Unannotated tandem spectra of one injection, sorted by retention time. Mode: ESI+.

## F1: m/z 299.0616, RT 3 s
No.	mz	int (%)
1	50.061	5
2	73.047	14
3	91.058	32
4	114.138	5
5	130.939	6
6	225.044	11
7	227.041	8
8	267.989	7
9	268.999	37
10	269.978	28
11	270.979	8
12	283.049	10
13	285.028	100
14	286.010	11

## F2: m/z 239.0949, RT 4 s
No.	mz	int (%)
1	67.055	21
2	73.048	29
3	81.071	27
4	91.058	100
5	95.086	39
6	107.124	20
7	222.815	35
8	227.023	51
9	229.001	55

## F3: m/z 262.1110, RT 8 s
No.	mz	int (%)
1	73.047	22
2	91.058	70
3	93.037	3
4	114.074	4
5	217.873	4
6	221.084	9
7	239.095	100

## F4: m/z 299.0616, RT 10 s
No.	mz	int (%)
1	67.077	7
2	73.048	9
3	91.058	35
4	93.054	11
5	149.003	6
6	225.043	10
7	247.970	6
8	267.016	10
9	269.000	39
10	269.978	30
11	270.975	7
12	283.048	19
13	285.028	100
14	286.010	12
15	299.059	10

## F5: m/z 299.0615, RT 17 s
No.	mz	int (%)
1	73.047	12
2	91.058	24
3	221.958	12
4	221.980	6
5	225.043	10
6	254.963	7
7	255.962	7
8	267.017	11
9	269.000	30
10	269.979	32
11	270.008	6
12	285.028	100
13	286.009	11
14	287.007	8
15	299.061	12

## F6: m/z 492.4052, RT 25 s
No.	mz	int (%)
1	57.070	10
2	62.015	5
3	74.097	100
4	303.335	8

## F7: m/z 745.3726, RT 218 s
No.	mz	int (%)
1	144.081	27
2	212.128	14
3	224.128	3
4	355.201	100

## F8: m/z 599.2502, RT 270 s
No.	mz	int (%)
1	72.021	4
2	140.075	4
3	159.808	4
4	195.987	4
5	235.964	4
6	242.873	4
7	261.139	8
8	262.306	5
9	297.129	4
10	305.130	5
11	322.729	4
12	331.145	7
13	396.906	5
14	466.177	17
15	469.912	5
16	555.224	15
17	599.249	100

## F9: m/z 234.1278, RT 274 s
No.	mz	int (%)
1	73.029	37
2	88.022	13
3	188.092	12
4	204.081	12
5	205.089	62
6	206.097	8
7	217.097	10
8	217.123	26
9	219.103	15
10	224.899	5
11	234.128	100

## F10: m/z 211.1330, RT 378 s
No.	mz	int (%)
1	69.071	7
2	70.066	12
3	71.050	12
4	81.070	3
5	86.097	9
6	95.086	7
7	97.065	3
8	98.060	3
9	99.080	3
10	107.086	6
11	109.065	3
12	109.101	3
13	111.044	19
14	113.060	5
15	123.081	100
16	123.116	4
17	125.096	18
18	127.075	4
19	133.101	3
20	135.116	3
21	141.091	6
22	151.112	14
23	153.091	75
24	165.128	10
25	169.122	3
26	193.122	8
27	193.159	5
28	211.131	74

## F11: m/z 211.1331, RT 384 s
No.	mz	int (%)
1	69.071	7
2	70.066	10
3	71.050	13
4	81.070	4
5	85.065	3
6	86.097	10
7	95.086	7
8	98.060	3
9	107.086	7
10	109.065	3
11	109.101	3
12	111.044	21
13	111.080	3
14	113.059	5
15	119.085	3
16	123.081	100
17	123.117	3
18	125.096	17
19	127.075	4
20	141.090	6
21	151.112	12
22	153.091	79
23	165.127	11
24	169.123	3
25	175.147	3
26	193.123	8
27	193.159	7
28	211.132	79

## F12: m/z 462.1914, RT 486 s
No.	mz	int (%)
1	57.070	8
2	58.888	4
3	74.097	100
4	92.102	4
5	107.049	13
6	117.155	4
7	195.081	4
8	201.969	4
9	228.796	4
10	255.065	64
11	303.324	5
12	389.101	56

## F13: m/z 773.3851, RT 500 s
No.	mz	int (%)
1	74.097	5
2	85.929	5
3	85.935	2
4	95.086	2
5	109.066	4
6	115.156	3
7	138.053	2
8	224.267	4
9	247.107	7
10	248.138	8
11	263.101	3
12	264.019	2
13	317.162	3
14	322.175	5
15	349.153	2
16	401.218	2
17	417.210	2
18	419.226	60
19	432.521	2
20	469.181	2
21	506.260	5
22	572.284	7
23	602.298	10
24	630.139	2
25	650.916	2
26	686.566	2
27	743.373	9
28	773.385	100

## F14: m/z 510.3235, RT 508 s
No.	mz	int (%)
1	57.071	13
2	59.943	3
3	74.097	100
4	303.332	4
5	332.375	3

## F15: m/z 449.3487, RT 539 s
No.	mz	int (%)
1	57.071	10
2	74.097	93
3	209.128	2
4	292.202	3
5	293.186	4
6	302.185	7
7	376.259	100
8	394.269	2
9	449.348	3

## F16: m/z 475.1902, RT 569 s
No.	mz	int (%)
1	74.097	12
2	93.988	5
3	111.934	5
4	222.914	5
5	307.105	7
6	475.190	100

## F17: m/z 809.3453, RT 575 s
No.	mz	int (%)
1	114.055	2
2	174.050	4
3	205.095	3
4	224.280	2
5	294.143	6
6	317.160	3
7	363.164	2
8	377.146	3
9	405.210	13
10	427.194	7
11	474.203	6
12	496.213	4
13	513.245	3
14	541.244	3
15	584.284	14
16	630.290	11
17	741.358	100
18	763.339	7

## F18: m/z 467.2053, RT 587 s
No.	mz	int (%)
1	62.982	25
2	74.097	17
3	75.101	4
4	89.060	8
5	117.945	4
6	142.999	4
7	191.996	4
8	198.965	80
9	216.971	28
10	242.955	37
11	303.314	5
12	311.090	38
13	343.412	5
14	355.079	68
15	423.387	4
16	467.204	100

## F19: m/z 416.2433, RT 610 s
No.	mz	int (%)
1	57.071	12
2	74.097	100
3	117.938	4
4	230.201	4
5	282.011	3
6	291.331	3
7	345.976	4

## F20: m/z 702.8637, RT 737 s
No.	mz	int (%)
1	64.978	4
2	74.097	3
3	89.060	5
4	90.977	66
5	129.988	2
6	133.085	2
7	158.964	55
8	226.952	100
9	294.940	3
10	303.317	3
11	362.927	6

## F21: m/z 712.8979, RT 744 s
No.	mz	int (%)
1	57.070	2
2	62.982	16
3	64.978	7
4	74.097	14
5	90.977	31
6	129.988	100
7	151.969	5
8	158.964	16
9	197.975	19
10	198.956	2
11	226.952	16
12	236.985	11
13	237.968	3
14	265.963	47
15	289.059	6
16	304.974	20

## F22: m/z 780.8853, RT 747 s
No.	mz	int (%)
1	62.982	12
2	64.978	5
3	74.097	10
4	85.998	3
5	90.977	29
6	106.021	2
7	129.988	100
8	151.969	4
9	158.964	14
10	197.976	17
11	198.955	2
12	224.278	3
13	225.886	2
14	226.952	21
15	236.987	9
16	265.962	60
17	304.973	23
18	401.937	3

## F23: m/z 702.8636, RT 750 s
No.	mz	int (%)
1	74.097	2
2	89.060	4
3	90.977	70
4	158.964	63
5	226.952	100
6	294.939	2
7	362.927	5

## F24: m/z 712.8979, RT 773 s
No.	mz	int (%)
1	62.982	14
2	64.978	3
3	74.097	4
4	90.977	29
5	129.988	100
6	151.969	4
7	158.964	15
8	171.014	2
9	197.975	18
10	198.957	3
11	226.952	12
12	236.986	11
13	265.962	49
14	304.973	19

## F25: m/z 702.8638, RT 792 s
No.	mz	int (%)
1	90.977	72
2	158.964	62
3	226.951	100
4	294.939	2
5	362.927	5

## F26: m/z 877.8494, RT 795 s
No.	mz	int (%)
1	62.982	9
2	74.097	4
3	90.977	59
4	129.988	83
5	158.964	60
6	197.975	20
7	198.957	5
8	226.952	98
9	265.962	100
10	294.939	4
11	333.949	4
12	362.926	14
13	401.937	15
14	430.917	3
15	469.923	4

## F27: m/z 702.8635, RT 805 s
No.	mz	int (%)
1	90.977	71
2	158.964	59
3	226.951	100
4	294.939	2
5	362.926	5

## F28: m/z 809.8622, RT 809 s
No.	mz	int (%)
1	62.982	12
2	90.977	65
3	129.988	88
4	158.964	51
5	197.975	24
6	198.957	4
7	226.951	83
8	265.962	100
9	294.940	2
10	303.322	4
11	333.949	2
12	362.926	7
13	401.938	9

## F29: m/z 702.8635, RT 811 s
No.	mz	int (%)
1	90.977	68
2	158.964	59
3	226.951	100
4	294.939	2
5	362.926	5

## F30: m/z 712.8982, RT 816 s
No.	mz	int (%)
1	62.982	12
2	74.097	5
3	90.977	29
4	129.988	100
5	151.969	3
6	158.964	13
7	197.975	20
8	198.956	4
9	226.952	14
10	236.986	11
11	237.968	2
12	265.963	49
13	304.973	19

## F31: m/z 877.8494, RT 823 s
No.	mz	int (%)
1	62.982	8
2	74.097	4
3	90.977	60
4	129.988	71
5	158.964	52
6	197.975	21
7	198.957	3
8	226.952	93
9	265.962	100
10	294.940	3
11	333.949	3
12	362.926	12
13	401.937	16
14	430.912	4
15	469.923	3

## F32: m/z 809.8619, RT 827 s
No.	mz	int (%)
1	62.982	10
2	74.097	2
3	90.977	72
4	129.988	94
5	158.964	56
6	197.975	26
7	198.957	4
8	226.952	90
9	265.962	100
10	303.341	3
11	318.035	2
12	333.951	3
13	362.926	7
14	401.937	7

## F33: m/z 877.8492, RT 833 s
No.	mz	int (%)
1	62.982	8
2	74.097	5
3	90.977	64
4	129.988	75
5	158.964	56
6	197.975	21
7	198.956	4
8	226.951	94
9	265.962	100
10	294.937	4
11	333.950	5
12	362.927	12
13	401.939	12
14	430.912	3
15	469.923	5
16	724.483	3

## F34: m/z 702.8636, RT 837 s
No.	mz	int (%)
1	90.977	34
2	158.964	26
3	220.806	2
4	226.951	100
5	294.938	3
6	362.926	7
7	372.249	3

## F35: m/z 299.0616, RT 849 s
No.	mz	int (%)
1	73.047	8
2	91.058	21
3	101.090	7
4	112.906	7
5	152.896	8
6	268.997	21
7	283.027	14
8	285.028	42
9	289.774	7
10	299.062	100

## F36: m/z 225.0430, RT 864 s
No.	mz	int (%)
1	50.902	1
2	51.941	1
3	59.956	1
4	81.071	2
5	89.907	1
6	91.057	5
7	93.037	2
8	93.055	3
9	95.016	2
10	95.086	2
11	109.095	2
12	114.074	1
13	150.103	3
14	154.960	2
15	155.974	3
16	156.975	4
17	159.951	2
18	178.958	3
19	201.974	3
20	207.033	2
21	209.031	5
22	211.009	4
23	225.042	100

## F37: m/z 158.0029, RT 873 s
No.	mz	int (%)
1	72.081	4
2	74.061	3
3	78.998	7
4	97.008	36
5	100.076	3
6	106.992	18
7	113.060	3
8	116.071	4
9	120.024	3
10	125.003	100
11	148.019	10

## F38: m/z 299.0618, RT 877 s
No.	mz	int (%)
1	67.949	10
2	73.048	15
3	84.877	8
4	91.058	16
5	253.133	9
6	268.997	20
7	281.050	12
8	285.029	64
9	299.062	100

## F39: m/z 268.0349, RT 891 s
No.	mz	int (%)
1	66.998	2
2	71.006	12
3	73.047	42
4	74.047	11
5	74.051	5
6	74.097	3
7	75.027	2
8	91.058	100
9	92.058	20
10	92.064	9
11	114.074	6
12	211.028	2
13	212.029	5
14	222.063	2
15	224.030	2
16	226.042	6
17	227.021	2
18	228.023	8
19	229.002	11
20	230.001	25
21	247.013	4
22	248.012	10
23	249.990	3
24	252.004	5
25	252.980	5
26	253.983	29
27	266.020	15
28	268.036	19

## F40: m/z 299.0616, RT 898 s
No.	mz	int (%)
1	91.058	34
2	196.982	13
3	211.944	14
4	223.280	26
5	225.042	31
6	267.993	15
7	268.997	42
8	269.978	65
9	280.034	12
10	285.029	100
11	286.008	30
12	299.063	18

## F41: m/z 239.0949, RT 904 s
No.	mz	int (%)
1	67.030	46
2	73.047	44
3	81.070	33
4	81.875	28
5	91.058	100
6	109.101	33
7	113.082	47
8	137.082	64
9	149.083	78
10	155.093	50
11	179.093	97
12	220.753	63
13	229.001	33

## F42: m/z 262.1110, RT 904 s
No.	mz	int (%)
1	73.047	24
2	91.058	70
3	114.074	6
4	221.084	9
5	223.063	2
6	239.095	100

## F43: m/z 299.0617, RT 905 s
No.	mz	int (%)
1	67.916	8
2	73.047	12
3	91.058	19
4	223.277	11
5	225.043	17
6	255.962	11
7	267.016	11
8	267.990	9
9	268.996	31
10	269.978	34
11	283.052	11
12	285.028	100
13	286.011	17

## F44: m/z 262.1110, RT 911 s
No.	mz	int (%)
1	73.047	24
2	91.058	70
3	114.073	5
4	221.084	10
5	239.095	100

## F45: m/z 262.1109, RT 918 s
No.	mz	int (%)
1	73.047	23
2	91.058	68
3	114.074	4
4	221.084	9
5	223.063	2
6	239.095	100

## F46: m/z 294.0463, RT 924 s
No.	mz	int (%)
1	91.058	3
2	137.083	3
3	149.024	2
4	150.027	2
5	161.083	3
6	179.093	4
7	221.140	6
8	224.257	2
9	224.281	2
10	239.095	4
11	252.983	5
12	255.000	2
13	266.015	7
14	267.001	5
15	268.979	11
16	269.014	100
17	270.996	2
18	271.030	27
19	284.026	15
20	285.010	40
21	287.025	6
22	289.005	3
23	294.047	23

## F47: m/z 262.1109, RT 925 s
No.	mz	int (%)
1	73.047	21
2	91.058	66
3	114.073	5
4	221.085	10
5	239.095	100

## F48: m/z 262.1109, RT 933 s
No.	mz	int (%)
1	73.047	20
2	91.058	68
3	114.073	4
4	221.084	9
5	223.064	2
6	239.095	100

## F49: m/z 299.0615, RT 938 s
No.	mz	int (%)
1	70.952	11
2	91.058	26
3	156.881	11
4	225.043	21
5	255.963	12
6	268.975	16
7	269.979	60
8	283.049	12
9	285.028	100
10	286.011	31

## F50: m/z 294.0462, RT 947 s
No.	mz	int (%)
1	91.058	5
2	137.082	5
3	149.024	3
4	150.026	2
5	179.092	5
6	221.139	5
7	224.265	2
8	239.095	4
9	252.984	3
10	266.015	8
11	267.001	8
12	268.979	9
13	269.014	100
14	270.997	3
15	271.030	30
16	284.026	17
17	285.010	37
18	287.025	9
19	294.047	19

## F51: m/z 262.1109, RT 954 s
No.	mz	int (%)
1	73.047	23
2	91.058	66
3	114.073	5
4	221.085	9
5	239.095	100

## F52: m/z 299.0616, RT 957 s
No.	mz	int (%)
1	66.970	9
2	91.058	24
3	218.018	22
4	225.041	9
5	267.017	8
6	268.996	28
7	269.978	42
8	285.028	100
9	286.010	27
10	299.064	14

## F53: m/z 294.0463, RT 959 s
No.	mz	int (%)
1	91.058	6
2	149.023	3
3	219.902	4
4	239.095	3
5	252.985	3
6	254.999	3
7	266.015	7
8	267.000	6
9	268.979	10
10	269.014	100
11	270.996	3
12	271.030	29
13	284.026	19
14	285.010	39
15	287.024	6
16	289.007	3
17	294.047	27

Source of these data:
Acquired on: Q Exactive HF
Preparation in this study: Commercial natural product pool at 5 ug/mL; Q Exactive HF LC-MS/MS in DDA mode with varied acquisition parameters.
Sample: material: commercial natural products pool; method: DDA, AGC target 1E6; dose: 5 ug/mL
Title: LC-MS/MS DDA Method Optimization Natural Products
